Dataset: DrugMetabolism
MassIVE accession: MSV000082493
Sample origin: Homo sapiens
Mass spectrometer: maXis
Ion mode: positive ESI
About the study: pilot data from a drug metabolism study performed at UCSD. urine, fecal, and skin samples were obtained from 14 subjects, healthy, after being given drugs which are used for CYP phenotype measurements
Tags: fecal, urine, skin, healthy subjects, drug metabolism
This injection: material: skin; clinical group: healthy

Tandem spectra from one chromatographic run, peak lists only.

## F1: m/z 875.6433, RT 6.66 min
875.643 [100]; 873.595 [29]; 874.104 [24]; 872.598 [11]; 217.103 [7]; 871.691 [6]; 873.088 [6]; 669.971 [3]; 669.449 [2]; 175.134 [2]; 872.666 [2]; 217.127 [2]; 229.140 [2]; 873.171 [2]; 395.366 [2]; 800.641 [2]; 239.104 [2]; 304.200 [2]; 176.127 [2]; 340.215 [2]; 529.191 [2]; 642.437 [2]; 872.738 [2]; 525.374 [2]; 642.621 [2]; 873.241 [2]; 227.190 [2]; 299.924 [2]

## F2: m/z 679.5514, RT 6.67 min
679.550 [100]; 365.135 [61]; 337.104 [49]; 173.152 [32]; 366.144 [24]; 175.130 [23]; 233.174 [16]; 117.085 [14]; 99.084 [13]; 677.965 [12]; 115.107 [11]; 115.075 [11]; 677.539 [11]; 227.196 [9]; 338.107 [9]; 676.478 [9]; 101.094 [8]; 267.175 [7]; 349.254 [7]; 508.420 [7]; 174.160 [6]; 178.095 [6]; 225.087 [6]; 485.249 [6]; 281.194 [6]; 677.451 [6]; 643.586 [6]; 263.235 [5]

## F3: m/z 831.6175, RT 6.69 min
831.618 [100]; 827.652 [6]; 437.231 [5]; 227.201 [3]; 829.627 [3]; 117.089 [3]; 828.648 [3]; 243.172 [2]; 829.692 [2]; 830.042 [2]; 829.457 [2]; 155.147 [2]; 123.108 [2]; 827.547 [2]; 829.044 [2]; 668.576 [1]; 302.700 [1]; 447.292 [1]; 511.277 [1]; 827.884 [1]; 344.267 [1]; 411.337 [1]; 124.084 [1]; 491.279 [1]; 87.042 [1]; 205.096 [1]; 337.095 [1]; 305.280 [1]

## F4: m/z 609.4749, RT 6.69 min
423.365 [100]; 269.250 [67]; 91.050 [51]; 115.073 [21]; 213.150 [14]; 175.133 [11]; 227.200 [11]; 119.085 [10]; 607.286 [9]; 606.484 [9]; 270.251 [9]; 449.365 [9]; 424.365 [8]; 606.544 [8]; 198.219 [8]; 149.033 [8]; 186.116 [8]; 269.215 [8]; 145.087 [7]; 351.167 [7]; 217.125 [7]; 437.234 [7]; 75.039 [7]; 279.278 [7]; 406.357 [7]; 423.316 [7]; 141.015 [6]; 209.191 [6]

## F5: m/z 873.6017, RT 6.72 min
873.606 [100]; 871.125 [9]; 871.633 [8]; 186.121 [6]; 869.691 [5]; 621.415 [4]; 310.197 [3]; 870.653 [3]; 217.105 [3]; 505.346 [3]; 245.165 [2]; 870.602 [2]; 175.134 [2]; 869.630 [2]; 871.726 [2]; 418.789 [2]; 680.675 [2]; 669.450 [2]; 156.846 [2]; 273.172 [2]; 387.246 [2]; 496.331 [2]; 737.506 [2]; 99.077 [2]; 195.145 [2]; 836.151 [2]; 302.207 [1]; 331.219 [1]

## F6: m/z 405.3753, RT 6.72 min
405.373 [100]; 163.078 [18]; 195.136 [9]; 139.074 [9]; 265.959 [9]; 283.079 [6]; 185.147 [6]; 153.087 [6]; 105.029 [5]; 253.197 [5]; 177.158 [5]; 337.111 [5]; 376.354 [5]; 403.393 [5]; 133.082 [4]; 177.124 [4]; 217.202 [4]; 99.077 [4]; 197.095 [4]; 223.163 [4]; 237.171 [4]; 119.958 [4]; 245.221 [4]; 173.088 [4]; 227.132 [4]; 147.079 [4]; 167.113 [4]; 169.103 [4]

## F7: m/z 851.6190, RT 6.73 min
175.131 [100]; 233.176 [92]; 137.105 [83]; 117.087 [76]; 157.121 [68]; 115.070 [54]; 87.038 [45]; 108.082 [41]; 166.126 [40]; 291.220 [37]; 262.197 [36]; 204.156 [33]; 320.239 [28]; 234.180 [27]; 99.078 [27]; 291.722 [26]; 378.280 [25]; 715.518 [24]; 176.135 [22]; 309.232 [22]; 255.234 [20]; 465.343 [19]; 195.143 [18]; 300.233 [18]; 349.259 [18]; 231.153 [17]; 484.363 [17]; 224.168 [16]

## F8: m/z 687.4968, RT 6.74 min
117.087 [100]; 175.132 [82]; 214.155 [50]; 137.104 [49]; 173.156 [44]; 115.108 [44]; 81.025 [43]; 108.082 [41]; 185.134 [39]; 166.124 [34]; 231.193 [34]; 233.170 [34]; 685.424 [34]; 115.074 [31]; 243.175 [26]; 272.197 [26]; 272.699 [25]; 101.093 [25]; 347.277 [22]; 174.151 [22]; 301.223 [21]; 291.223 [21]; 231.158 [20]; 251.182 [20]; 176.132 [19]; 159.136 [18]; 99.077 [17]; 685.546 [16]

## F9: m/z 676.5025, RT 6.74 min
175.132 [100]; 365.138 [83]; 117.088 [80]; 173.151 [78]; 115.110 [59]; 337.104 [39]; 233.171 [27]; 231.194 [22]; 291.222 [20]; 133.086 [19]; 174.161 [18]; 118.091 [17]; 307.260 [13]; 333.165 [12]; 349.263 [12]; 83.081 [11]; 673.491 [11]; 407.304 [10]; 483.369 [10]; 101.084 [10]; 673.529 [10]; 160.835 [9]; 554.320 [9]; 631.093 [8]; 115.076 [8]; 366.146 [8]; 408.379 [8]; 437.241 [8]

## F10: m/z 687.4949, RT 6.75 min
117.088 [100]; 175.133 [96]; 173.152 [81]; 214.154 [76]; 115.109 [72]; 231.195 [52]; 233.175 [51]; 243.177 [47]; 185.134 [45]; 81.027 [38]; 272.201 [34]; 108.084 [32]; 166.124 [29]; 137.104 [28]; 101.093 [27]; 291.217 [26]; 157.120 [25]; 301.213 [20]; 289.242 [17]; 215.155 [15]; 234.174 [15]; 685.442 [15]; 371.243 [15]; 186.125 [14]; 87.040 [14]; 99.076 [13]; 115.073 [13]; 116.109 [13]

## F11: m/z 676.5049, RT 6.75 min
117.087 [100]; 115.109 [63]; 175.133 [54]; 173.154 [49]; 233.175 [30]; 231.195 [26]; 365.137 [20]; 115.070 [17]; 101.093 [14]; 116.112 [14]; 349.258 [14]; 337.107 [12]; 137.103 [12]; 118.095 [11]; 174.155 [11]; 291.218 [11]; 234.179 [8]; 317.292 [6]; 290.227 [6]; 366.140 [6]; 365.008 [6]; 465.346 [6]; 131.072 [5]; 176.133 [5]; 144.074 [5]; 146.107 [5]; 203.169 [5]; 232.187 [5]

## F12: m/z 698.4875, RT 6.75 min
698.486 [100]; 173.155 [4]; 185.134 [4]; 696.511 [4]; 267.178 [4]; 117.086 [3]; 696.010 [3]; 641.308 [2]; 525.368 [2]; 695.550 [2]; 313.208 [2]; 175.129 [2]; 309.281 [2]; 81.027 [2]; 387.239 [2]; 447.287 [2]; 554.874 [2]; 438.286 [2]; 487.340 [2]; 301.298 [2]; 505.334 [2]; 157.122 [2]; 621.426 [2]; 214.136 [2]; 228.196 [2]; 301.726 [2]; 429.287 [2]; 506.338 [2]

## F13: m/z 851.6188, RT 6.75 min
233.175 [100]; 117.088 [65]; 137.103 [45]; 291.222 [41]; 175.132 [38]; 115.072 [38]; 157.121 [30]; 166.127 [28]; 108.080 [25]; 87.040 [23]; 99.076 [21]; 262.193 [18]; 224.170 [16]; 176.136 [14]; 234.176 [14]; 173.115 [13]; 320.244 [12]; 657.489 [12]; 848.857 [12]; 483.342 [11]; 716.535 [11]; 200.121 [10]; 367.269 [9]; 191.127 [9]; 204.152 [9]; 349.761 [9]; 217.167 [9]; 320.757 [8]

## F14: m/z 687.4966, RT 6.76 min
117.087 [100]; 214.154 [99]; 173.151 [92]; 185.134 [61]; 175.131 [57]; 243.177 [48]; 115.109 [47]; 233.175 [40]; 81.027 [23]; 115.071 [21]; 231.195 [19]; 174.155 [18]; 166.126 [17]; 137.104 [17]; 101.092 [16]; 301.219 [16]; 157.121 [15]; 108.083 [15]; 272.195 [14]; 215.153 [11]; 291.217 [11]; 99.076 [11]; 116.112 [11]; 543.390 [10]; 349.260 [9]; 195.142 [8]; 685.563 [8]; 445.317 [8]

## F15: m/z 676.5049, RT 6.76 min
117.088 [100]; 173.151 [75]; 175.130 [58]; 115.109 [56]; 365.136 [48]; 233.174 [28]; 337.105 [20]; 291.216 [18]; 118.092 [14]; 145.119 [14]; 174.152 [13]; 231.201 [9]; 101.092 [9]; 427.401 [8]; 673.629 [7]; 203.164 [7]; 116.112 [7]; 176.136 [7]; 261.120 [7]; 367.274 [6]; 99.077 [6]; 116.079 [6]; 115.073 [5]; 338.112 [5]; 673.513 [5]; 174.132 [5]; 163.019 [4]; 182.112 [4]

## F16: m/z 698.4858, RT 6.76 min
698.488 [100]; 696.507 [6]; 696.007 [3]; 214.154 [3]; 243.174 [2]; 231.192 [2]; 409.768 [2]; 115.108 [2]; 173.082 [2]; 553.867 [1]; 695.585 [1]; 159.135 [1]; 175.134 [1]; 409.271 [1]; 313.202 [1]; 173.151 [1]; 438.794 [1]; 554.872 [1]; 185.134 [1]; 233.171 [1]; 351.230 [1]; 283.266 [1]; 389.253 [1]; 525.350 [1]; 127.072 [1]; 81.027 [1]; 679.464 [1]; 487.326 [1]

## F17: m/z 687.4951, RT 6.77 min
173.151 [100]; 214.154 [94]; 117.088 [85]; 243.175 [74]; 233.175 [55]; 185.134 [47]; 175.131 [47]; 115.108 [39]; 81.027 [34]; 272.197 [32]; 108.082 [25]; 301.217 [22]; 99.076 [20]; 231.196 [18]; 157.121 [17]; 137.105 [16]; 291.218 [15]; 115.072 [14]; 101.095 [11]; 289.238 [11]; 174.155 [11]; 685.439 [10]; 347.285 [9]; 272.698 [9]; 195.151 [8]; 215.163 [8]; 159.138 [8]; 244.176 [8]

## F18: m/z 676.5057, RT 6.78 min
117.087 [100]; 173.152 [73]; 115.108 [51]; 175.132 [51]; 233.176 [41]; 365.138 [20]; 337.108 [17]; 291.216 [13]; 203.167 [10]; 116.115 [8]; 101.091 [8]; 289.238 [7]; 176.134 [7]; 118.090 [6]; 115.073 [6]; 174.154 [6]; 137.109 [6]; 349.247 [6]; 157.122 [5]; 227.200 [5]; 231.190 [5]; 366.135 [4]; 181.078 [4]; 234.168 [4]; 147.114 [4]; 407.296 [4]; 117.066 [4]; 541.395 [4]

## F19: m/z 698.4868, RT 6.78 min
698.485 [100]; 696.514 [5]; 696.001 [4]; 81.024 [3]; 173.154 [2]; 115.110 [2]; 185.132 [2]; 438.290 [2]; 525.357 [1]; 243.168 [1]; 323.256 [1]; 117.092 [1]; 496.838 [1]; 215.147 [1]; 272.704 [1]; 233.177 [1]; 487.317 [1]; 621.387 [1]; 115.074 [1]; 389.254 [1]; 186.140 [1]; 214.155 [1]; 696.641 [1]; 447.292 [1]; 290.245 [1]; 231.198 [1]; 330.740 [1]; 553.370 [1]

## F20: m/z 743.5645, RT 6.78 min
743.564 [100]; 227.196 [4]; 175.130 [4]; 117.087 [3]; 233.173 [3]; 741.598 [3]; 739.617 [2]; 740.614 [2]; 87.041 [1]; 741.551 [1]; 665.525 [1]; 118.090 [1]; 243.161 [1]; 740.574 [1]; 228.204 [1]; 546.527 [1]; 97.065 [1]; 233.130 [1]; 740.729 [1]; 204.144 [1]; 81.067 [1]; 217.915 [1]; 522.066 [1]; 578.388 [1]; 726.599 [1]; 203.140 [1]; 215.139 [1]; 115.076 [1]

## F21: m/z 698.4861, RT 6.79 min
698.486 [100]; 696.004 [6]; 696.516 [6]; 173.153 [4]; 185.133 [2]; 214.154 [2]; 186.125 [2]; 272.197 [2]; 115.108 [2]; 117.088 [2]; 81.028 [1]; 301.223 [1]; 99.077 [1]; 175.129 [1]; 243.180 [1]; 621.422 [1]; 233.175 [1]; 661.450 [1]; 695.574 [1]; 467.311 [1]; 409.268 [1]; 429.290 [1]; 380.743 [1]; 325.221 [1]; 380.250 [1]; 215.147 [1]; 137.105 [1]; 525.356 [1]

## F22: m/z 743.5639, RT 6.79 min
743.566 [100]; 175.129 [5]; 739.604 [4]; 117.090 [3]; 227.201 [3]; 740.604 [2]; 157.124 [2]; 741.534 [2]; 115.074 [2]; 233.180 [2]; 99.074 [2]; 291.211 [2]; 741.624 [2]; 81.027 [1]; 717.506 [1]; 239.140 [1]; 267.015 [1]; 491.761 [1]; 268.094 [1]; 354.225 [1]; 722.547 [1]; 396.267 [1]; 599.372 [1]; 101.070 [1]; 108.083 [1]; 542.395 [1]; 177.110 [1]; 249.164 [1]

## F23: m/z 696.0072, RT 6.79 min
214.158 [100]; 696.006 [89]; 173.154 [61]; 117.087 [51]; 115.108 [49]; 81.024 [36]; 227.204 [33]; 380.243 [33]; 243.173 [30]; 692.501 [27]; 496.340 [26]; 371.243 [25]; 693.612 [25]; 363.175 [24]; 301.221 [23]; 233.177 [22]; 622.414 [20]; 687.492 [20]; 516.346 [20]; 408.259 [19]; 82.030 [19]; 185.134 [19]; 248.158 [19]; 422.288 [19]; 447.286 [18]; 524.840 [17]; 693.575 [17]; 563.387 [17]

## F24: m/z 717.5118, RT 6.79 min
714.560 [100]; 713.548 [86]; 173.152 [57]; 185.134 [42]; 227.199 [35]; 715.557 [35]; 272.199 [32]; 115.109 [26]; 214.157 [24]; 663.453 [20]; 231.193 [19]; 551.326 [16]; 487.331 [15]; 429.278 [14]; 302.206 [14]; 117.089 [13]; 243.180 [13]; 233.177 [12]; 244.167 [11]; 301.725 [11]; 607.382 [9]; 289.236 [9]; 717.521 [9]; 187.133 [8]; 252.063 [8]; 330.741 [8]; 661.456 [8]; 273.207 [8]

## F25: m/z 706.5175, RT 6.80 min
115.108 [100]; 117.087 [86]; 173.150 [67]; 175.132 [60]; 365.136 [58]; 233.178 [50]; 704.511 [41]; 704.474 [30]; 231.191 [25]; 703.515 [24]; 166.125 [23]; 366.139 [23]; 232.185 [21]; 174.155 [20]; 704.839 [19]; 99.078 [18]; 349.260 [18]; 704.986 [18]; 380.251 [17]; 407.293 [16]; 269.253 [16]; 291.215 [16]; 283.267 [16]; 505.334 [15]; 496.820 [14]; 671.463 [14]; 101.091 [14]; 664.029 [14]

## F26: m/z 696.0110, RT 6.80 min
696.009 [100]; 173.152 [27]; 115.110 [27]; 214.154 [26]; 301.217 [24]; 117.087 [22]; 231.193 [22]; 505.332 [21]; 467.315 [20]; 227.201 [19]; 272.201 [18]; 108.090 [18]; 243.176 [17]; 186.122 [14]; 693.584 [13]; 301.712 [12]; 137.102 [12]; 286.862 [12]; 289.240 [11]; 195.804 [10]; 244.165 [10]; 185.138 [10]; 380.249 [9]; 157.099 [9]; 693.526 [9]; 215.820 [9]; 679.454 [9]

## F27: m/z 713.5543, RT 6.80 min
713.556 [100]; 711.569 [9]; 173.150 [5]; 117.092 [5]; 301.227 [5]; 185.123 [5]; 115.108 [4]; 231.193 [4]; 710.574 [4]; 675.465 [4]; 711.457 [3]; 228.210 [3]; 101.084 [3]; 233.163 [3]; 430.324 [3]; 235.161 [3]; 710.849 [3]; 191.201 [3]; 212.178 [3]; 227.202 [3]; 224.156 [2]; 323.212 [2]; 441.344 [2]; 205.142 [2]; 461.377 [2]; 241.118 [2]; 298.749 [2]; 157.125 [2]

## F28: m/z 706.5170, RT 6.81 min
117.088 [100]; 175.133 [99]; 365.136 [68]; 115.108 [55]; 173.153 [46]; 227.200 [40]; 467.317 [33]; 118.095 [32]; 115.071 [30]; 283.272 [29]; 231.195 [29]; 703.508 [27]; 233.175 [24]; 415.229 [20]; 155.072 [19]; 101.092 [19]; 704.822 [17]; 703.471 [16]; 704.945 [16]; 195.147 [15]; 215.081 [15]; 186.124 [15]; 291.217 [15]; 261.707 [14]; 291.186 [14]; 704.482 [14]; 137.129 [14]; 166.125 [14]

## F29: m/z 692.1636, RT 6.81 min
227.200 [100]; 173.151 [50]; 108.083 [37]; 137.103 [37]; 175.133 [36]; 117.088 [32]; 243.174 [26]; 214.154 [26]; 689.498 [26]; 166.125 [25]; 215.149 [24]; 115.071 [21]; 115.108 [21]; 224.168 [20]; 195.148 [19]; 81.027 [19]; 99.078 [18]; 195.800 [18]; 185.133 [17]; 679.455 [17]; 244.174 [16]; 157.117 [15]; 371.238 [15]; 233.178 [14]; 101.093 [14]; 447.295 [14]; 231.192 [13]; 272.193 [13]

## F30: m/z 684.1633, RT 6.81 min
173.151 [100]; 175.131 [80]; 117.088 [78]; 214.155 [71]; 233.174 [53]; 231.193 [43]; 115.110 [43]; 137.104 [38]; 272.198 [36]; 108.083 [36]; 243.176 [35]; 101.093 [34]; 681.578 [31]; 185.133 [31]; 87.039 [30]; 166.126 [27]; 99.077 [25]; 115.072 [25]; 81.027 [22]; 291.220 [22]; 301.218 [19]; 485.338 [16]; 487.331 [16]; 116.111 [16]; 159.137 [15]; 234.181 [14]; 429.274 [14]; 681.529 [13]

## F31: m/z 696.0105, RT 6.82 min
227.200 [100]; 696.003 [88]; 173.153 [52]; 214.156 [37]; 175.131 [29]; 228.205 [27]; 269.722 [24]; 115.106 [22]; 243.177 [22]; 244.176 [21]; 108.080 [19]; 137.102 [19]; 231.201 [19]; 117.087 [18]; 186.122 [17]; 247.833 [17]; 467.807 [16]; 447.292 [16]; 215.157 [15]; 389.255 [15]; 693.631 [15]; 273.189 [14]; 692.578 [13]; 693.561 [13]; 688.023 [12]; 687.989 [12]

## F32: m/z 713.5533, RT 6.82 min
713.553 [100]; 711.567 [17]; 173.150 [11]; 175.129 [8]; 243.177 [6]; 711.791 [4]; 710.563 [4]; 115.114 [4]; 185.136 [4]; 330.249 [3]; 214.162 [3]; 264.179 [3]; 563.375 [3]; 710.467 [3]; 248.155 [3]; 467.308 [3]; 601.288 [2]; 485.384 [2]; 545.366 [2]; 273.183 [2]; 330.745 [2]; 373.226 [2]; 693.607 [2]; 166.126 [2]; 232.112 [2]; 369.230 [2]; 710.733 [2]; 206.128 [2]

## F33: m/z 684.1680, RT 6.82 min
173.151 [100]; 117.088 [96]; 175.132 [88]; 214.156 [66]; 115.110 [51]; 233.174 [47]; 243.175 [45]; 185.132 [39]; 81.026 [37]; 231.192 [37]; 681.532 [25]; 291.216 [25]; 99.074 [22]; 115.071 [19]; 108.083 [18]; 445.320 [15]; 682.528 [15]; 137.101 [15]; 87.039 [13]; 272.194 [13]; 657.477 [12]; 347.281 [12]; 680.557 [11]; 330.239 [10]; 101.094 [10]; 255.164 [9]; 173.120 [9]; 429.285 [9]

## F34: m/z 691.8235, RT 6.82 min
689.496 [100]; 227.199 [85]; 173.152 [67]; 214.152 [50]; 175.133 [49]; 81.026 [42]; 243.177 [35]; 108.083 [34]; 115.108 [32]; 224.168 [30]; 99.076 [30]; 137.105 [28]; 195.143 [28]; 117.086 [28]; 228.205 [26]; 429.278 [25]; 621.419 [24]; 185.128 [24]; 487.325 [24]; 159.137 [23]; 447.291 [21]; 215.150 [21]; 272.195 [19]; 87.040 [19]; 231.190 [17]; 505.331 [16]; 235.157 [15]; 174.152 [15]

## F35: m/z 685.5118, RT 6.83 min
214.155 [100]; 173.152 [86]; 117.087 [79]; 175.132 [69]; 115.108 [65]; 185.134 [64]; 233.171 [54]; 81.026 [54]; 243.176 [42]; 108.082 [39]; 231.196 [27]; 101.092 [21]; 272.199 [21]; 330.239 [20]; 174.156 [19]; 99.077 [18]; 115.073 [18]; 272.698 [17]; 301.217 [17]; 291.216 [17]; 137.105 [17]; 166.126 [16]; 234.177 [16]; 349.258 [16]; 204.156 [14]; 289.243 [14]; 195.145 [12]; 176.135 [11]

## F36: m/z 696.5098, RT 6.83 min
227.199 [100]; 694.583 [62]; 214.154 [28]; 115.111 [22]; 228.205 [22]; 173.149 [16]; 438.789 [16]; 693.574 [16]; 272.198 [15]; 554.370 [14]; 186.123 [14]; 330.241 [14]; 505.337 [14]; 525.866 [13]; 621.411 [13]; 231.194 [12]; 496.325 [12]; 289.230 [11]; 273.190 [11]; 438.284 [11]; 311.216 [10]; 549.685 [10]; 117.087 [9]; 409.263 [9]; 612.419 [9]; 688.501 [9]; 447.297 [9]; 328.738 [8]

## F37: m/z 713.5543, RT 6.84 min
713.553 [100]; 711.569 [26]; 117.088 [7]; 173.151 [5]; 108.084 [5]; 501.382 [4]; 166.123 [4]; 137.104 [4]; 227.194 [4]; 87.038 [3]; 325.133 [3]; 710.581 [3]; 231.192 [3]; 243.180 [3]; 195.144 [3]; 710.812 [3]; 186.121 [3]; 298.879 [3]; 679.449 [3]; 282.712 [2]; 298.332 [2]; 309.218 [2]; 179.062 [2]; 233.173 [2]; 455.308 [2]; 488.341 [2]; 385.312 [2]; 283.257 [2]

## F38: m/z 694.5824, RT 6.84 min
227.201 [100]; 173.150 [64]; 694.588 [64]; 117.088 [51]; 505.332 [43]; 108.082 [42]; 233.178 [41]; 243.174 [40]; 380.242 [37]; 273.189 [36]; 166.127 [35]; 563.372 [32]; 389.247 [30]; 87.041 [29]; 692.511 [29]; 115.070 [26]; 115.110 [26]; 224.166 [26]; 186.116 [24]; 137.103 [23]; 175.129 [23]; 311.220 [23]; 81.024 [22]; 621.418 [22]; 301.215 [19]; 447.296 [19]; 272.203 [19]; 291.215 [18]

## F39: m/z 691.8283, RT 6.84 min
689.497 [100]; 173.153 [35]; 227.201 [28]; 108.083 [23]; 115.110 [22]; 117.088 [19]; 175.133 [18]; 215.147 [16]; 186.124 [14]; 214.152 [14]; 137.104 [12]; 81.028 [11]; 157.116 [11]; 185.134 [10]; 196.143 [10]; 231.200 [10]; 233.178 [10]; 228.201 [10]; 115.072 [9]; 253.846 [9]; 621.414 [8]; 195.145 [8]; 563.369 [8]; 243.173 [7]; 264.184 [7]; 331.199 [7]; 234.179 [7]; 545.363 [7]

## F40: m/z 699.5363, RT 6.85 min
699.538 [100]; 696.509 [11]; 117.088 [9]; 438.282 [9]; 696.018 [7]; 267.180 [6]; 173.149 [5]; 697.553 [5]; 389.271 [5]; 137.102 [5]; 467.306 [5]; 696.988 [4]; 214.157 [4]; 697.482 [4]; 215.146 [4]; 233.174 [4]; 409.268 [4]; 115.106 [4]; 621.424 [3]; 696.582 [3]; 380.744 [3]; 429.272 [3]; 301.215 [3]; 305.876 [3]; 525.353 [3]; 688.008 [3]; 330.236 [3]; 696.812 [3]

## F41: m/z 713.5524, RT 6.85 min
713.551 [100]; 711.571 [33]; 115.109 [9]; 166.125 [8]; 711.485 [5]; 159.135 [5]; 710.802 [5]; 447.297 [4]; 505.342 [4]; 233.172 [4]; 175.134 [4]; 324.231 [3]; 711.419 [3]; 710.566 [3]; 263.238 [3]; 447.325 [3]; 183.100 [3]; 299.155 [3]; 206.141 [3]; 267.037 [3]; 158.095 [3]; 173.155 [3]; 89.057 [3]; 238.190 [3]; 543.382 [3]; 99.076 [3]; 199.094 [3]; 227.219 [2]

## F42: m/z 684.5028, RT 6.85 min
175.131 [100]; 185.133 [65]; 681.536 [59]; 117.088 [53]; 115.110 [46]; 682.533 [44]; 214.155 [42]; 108.082 [36]; 173.152 [35]; 137.105 [35]; 233.178 [32]; 243.176 [27]; 115.072 [24]; 101.093 [21]; 291.218 [17]; 301.218 [14]; 204.152 [13]; 99.077 [13]; 231.199 [13]; 97.061 [12]; 176.135 [12]; 81.027 [12]; 115.053 [11]; 350.262 [10]; 272.196 [9]; 561.396 [9]; 252.155 [8]; 341.303 [8]

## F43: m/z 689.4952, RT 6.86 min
689.496 [100]; 214.154 [36]; 117.088 [28]; 115.109 [23]; 233.175 [22]; 243.173 [21]; 173.153 [20]; 81.027 [17]; 175.131 [16]; 215.147 [16]; 101.094 [15]; 227.200 [15]; 166.125 [15]; 185.136 [14]; 272.196 [14]; 224.170 [13]; 195.147 [12]; 108.084 [12]; 330.238 [11]; 115.070 [11]; 186.124 [10]; 99.076 [9]; 371.238 [7]; 231.193 [7]; 118.094 [6]; 289.234 [6]; 176.130 [6]; 313.200 [6]

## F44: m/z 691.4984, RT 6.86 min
689.497 [100]; 227.200 [30]; 108.083 [22]; 117.088 [19]; 175.133 [15]; 447.294 [15]; 233.172 [14]; 99.076 [13]; 461.289 [12]; 195.147 [11]; 115.110 [11]; 173.154 [10]; 505.332 [10]; 185.130 [10]; 195.801 [10]; 137.103 [9]; 228.207 [9]; 243.176 [9]; 283.260 [9]; 166.129 [9]; 563.377 [8]; 224.165 [8]; 691.505 [8]; 115.073 [8]; 81.028 [8]; 215.153 [8]; 369.252 [7]; 206.138 [7]

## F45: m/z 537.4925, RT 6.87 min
537.489 [100]; 518.492 [28]; 264.271 [12]; 245.224 [11]; 262.255 [11]; 299.319 [11]; 282.312 [10]; 219.216 [10]; 471.790 [10]; 283.291 [9]; 97.097 [9]; 207.167 [8]; 281.296 [8]; 500.485 [8]; 310.331 [8]; 489.800 [8]; 175.148 [7]; 172.064 [7]; 179.175 [6]; 519.497 [6]; 181.046 [6]; 341.282 [6]; 113.128 [6]; 141.119 [6]; 452.179 [6]; 519.547 [6]; 85.098 [6]; 125.131 [6]

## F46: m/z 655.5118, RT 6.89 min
655.513 [100]; 337.107 [2]; 338.123 [2]; 634.569 [2]; 652.511 [1]; 653.525 [1]; 611.404 [1]; 652.546 [1]; 211.203 [1]; 228.203 [1]; 395.376 [1]; 201.038 [1]; 339.114 [1]; 612.422 [1]; 652.348 [1]; 653.569 [1]; 355.193 [1]; 385.167 [1]; 613.042 [1]; 495.717 [1]; 253.210 [1]; 558.090 [1]; 311.292 [1]; 123.038 [1]; 341.308 [1]; 229.211 [1]; 257.231 [1]; 285.273 [1]

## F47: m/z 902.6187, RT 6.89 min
902.622 [100]; 900.660 [13]; 899.656 [9]; 821.915 [6]; 900.160 [5]; 389.245 [5]; 820.487 [4]; 563.400 [4]; 727.564 [4]; 215.142 [4]; 334.081 [4]; 456.832 [4]; 99.078 [4]; 331.234 [4]; 345.237 [4]; 398.217 [4]; 405.253 [4]; 291.706 [4]; 244.162 [4]; 101.092 [3]; 225.046 [3]; 505.375 [3]; 775.389 [3]; 135.115 [3]; 253.153 [3]; 348.232 [3]; 505.328 [3]; 584.447 [3]

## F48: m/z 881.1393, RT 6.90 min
233.174 [100]; 175.132 [85]; 291.217 [72]; 115.072 [67]; 217.107 [65]; 262.198 [61]; 117.085 [57]; 224.173 [35]; 320.237 [34]; 159.138 [33]; 349.264 [32]; 101.094 [27]; 204.154 [27]; 195.148 [26]; 99.076 [25]; 378.279 [25]; 108.082 [24]; 157.119 [24]; 166.125 [22]; 231.161 [21]; 320.742 [19]; 137.103 [18]; 465.347 [16]; 407.311 [15]; 542.387 [14]; 191.073 [14]; 879.588 [14]; 218.100 [13]

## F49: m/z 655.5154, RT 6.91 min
655.512 [100]; 338.108 [9]; 653.478 [8]; 337.103 [7]; 652.443 [7]; 133.084 [7]; 323.162 [6]; 339.112 [5]; 653.556 [5]; 347.331 [4]; 528.054 [4]; 652.576 [4]; 652.490 [4]; 302.053 [4]; 637.505 [4]; 337.053 [4]; 635.567 [3]; 185.115 [3]; 253.215 [3]; 339.293 [3]; 638.311 [3]; 497.203 [3]; 322.166 [3]; 653.951 [3]; 269.204 [3]; 483.181 [3]; 649.451 [3]; 244.070 [3]

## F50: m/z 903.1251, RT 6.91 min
903.124 [100]; 901.618 [9]; 215.147 [7]; 901.139 [6]; 900.153 [4]; 899.688 [3]; 900.668 [3]; 157.111 [3]; 899.639 [3]; 621.423 [3]; 900.626 [3]; 505.342 [3]; 605.410 [2]; 775.765 [2]; 101.094 [2]; 186.117 [2]; 285.238 [2]; 325.149 [2]; 217.003 [2]; 279.053 [2]; 561.369 [2]; 679.459 [2]; 141.011 [2]; 447.286 [2]; 737.512 [2]; 900.084 [2]; 853.582 [2]; 882.975 [2]

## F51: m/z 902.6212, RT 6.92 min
902.623 [100]; 900.637 [6]; 900.142 [5]; 899.686 [4]; 853.577 [4]; 423.368 [3]; 679.484 [3]; 571.882 [3]; 621.411 [3]; 157.106 [3]; 796.533 [2]; 253.904 [2]; 900.689 [2]; 620.404 [2]; 280.183 [2]; 697.204 [2]; 365.137 [2]; 235.159 [2]; 339.210 [2]; 615.392 [2]; 680.469 [2]; 137.055 [2]; 167.033 [2]; 175.129 [2]; 235.109 [2]; 264.184 [2]; 622.479 [2]; 233.171 [2]
